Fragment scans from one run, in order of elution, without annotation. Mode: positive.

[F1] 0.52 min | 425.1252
strong (>30%): 322.0622 338.0567
medium (5-30%): 339.0599 425.1251
weak (<5%): 164.0012 197.0453 323.0643

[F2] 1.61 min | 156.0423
strong (>30%): 72.9374 90.9478 113.9638 131.9743 156.0423
medium (5-30%): 53.9395 74.0967 108.9583 115.9641 130.0629

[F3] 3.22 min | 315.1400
strong (>30%): 170.0271 226.0898
medium (5-30%): 180.0846 194.1175 238.0861
weak (<5%): 70.0657 114.0516

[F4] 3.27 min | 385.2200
strong (>30%): 385.2198
medium (5-30%): 70.0653 78.0312 84.0809 86.0968 89.0598 91.9286 133.0864 247.1405 254.8522

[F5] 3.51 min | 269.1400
strong (>30%): 113.9636 131.9745 229.0395

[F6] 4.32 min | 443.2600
strong (>30%): 156.0394 269.1362 355.1730 443.2607
medium (5-30%): 96.0183 97.0262 169.0472 209.1151 325.1601 425.2512

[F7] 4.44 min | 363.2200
strong (>30%): 363.2149
medium (5-30%): 57.0338 91.9286 107.0494 121.0653 156.0605 159.0801 233.1531 271.1705 289.1791

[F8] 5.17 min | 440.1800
strong (>30%): 245.0470 259.0627 271.0622 285.0774 349.1461 367.1570
medium (5-30%): 72.9377 253.0528 267.0680 301.0734

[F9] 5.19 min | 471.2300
strong (>30%): 229.0750 269.1062 333.1736 351.1845 369.1949
medium (5-30%): 247.0849 255.0906 285.1003 287.1162 352.1865

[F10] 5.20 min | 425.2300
strong (>30%): 96.0181 337.1621
medium (5-30%): 97.0258 156.0390 169.0471 269.1356 281.1362 337.1996 407.2399
weak (<5%): 351.1858

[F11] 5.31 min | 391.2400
strong (>30%): 149.0237
medium (5-30%): 71.0860 91.9277 150.0267 287.8676 351.1830

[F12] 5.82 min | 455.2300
strong (>30%): 317.1785 335.1892
medium (5-30%): 336.1911 353.1996 409.2293

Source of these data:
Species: Mus musculus
Instrument: Q Exactive
Sample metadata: material: ileum; extract: methanol-water (1:1); method: reverse phase C18, positive ESI, Q Exactive
Study: ABX 3D Mouse Plates 1-16
MassIVE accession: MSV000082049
